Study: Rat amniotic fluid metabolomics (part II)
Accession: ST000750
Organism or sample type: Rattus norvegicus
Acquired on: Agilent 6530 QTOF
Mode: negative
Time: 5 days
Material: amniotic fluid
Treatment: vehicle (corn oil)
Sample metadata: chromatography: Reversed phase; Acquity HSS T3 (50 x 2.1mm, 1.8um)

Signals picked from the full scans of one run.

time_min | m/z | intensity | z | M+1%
24.93 | 278.897 | 8.1e2 | - | -
24.95 | 232.915 | 1.4e3 | - | -
24.96 | 742.539 | 1.4e3 | 1 | 51
24.97 | 446.905 | 9.7e2 | - | -
24.98 | 766.539 | 3.3e3 | 1 | 56
24.98 | 271.836 | 1.0e3 | - | -
24.99 | 834.524 | 8.3e2 | 1 | 66
25.00 | 985.554 | 8.3e2 | - | -
25.01 | 922.579 | 2.8e3 | 1 | 61
25.01 | 844.565 | 2.4e3 | 1 | 44
25.01 | 990.569 | 1.1e3 | 1 | 73
25.01 | 169.833 | 9.6e2 | - | -
25.01 | 173.956 | 2.5e3 | - | -
25.01 | 393.167 | 1.6e3 | - | -
25.01 | 348.956 | 1.0e3 | - | -
25.01 | 667.473 | 8.9e2 | 1 | 50
25.02 | 984.547 | 1.2e3 | - | -
25.02 | 391.288 | 1.1e3 | - | -
25.02 | 260.910 | 1.1e3 | - | -
25.02 | 199.804 | 8.7e2 | - | -
25.03 | 182.900 | 1.7e3 | - | -
25.03 | 327.185 | 1.3e3 | - | -
25.03 | 148.934 | 1.2e3 | - | -
25.03 | 912.551 | 8.8e2 | - | -
25.03 | 238.931 | 8.1e2 | - | -
25.04 | 790.596 | 2.5e3 | 1 | 50
25.04 | 800.626 | 1.8e3 | 1 | 48
25.04 | 162.932 | 1.2e3 | - | -
25.05 | 125.873 | 1.2e3 | - | -
25.06 | 888.563 | 1.4e3 | 1 | 42
25.06 | 362.931 | 1.1e3 | - | -
25.06 | 600.513 | 2.7e3 | 1 | 47
25.06 | 898.579 | 1.9e3 | 1 | 67
25.06 | 610.541 | 1.1e3 | 1 | 41
25.06 | 966.565 | 8.4e2 | 1 | 57
25.07 | 696.488 | 2.1e3 | 1 | 44
25.07 | 194.924 | 1.2e3 | - | -
25.07 | 271.838 | 8.4e2 | - | -
25.08 | 820.562 | 1.5e3 | 1 | 55
25.08 | 899.582 | 1.1e3 | 1 | 43
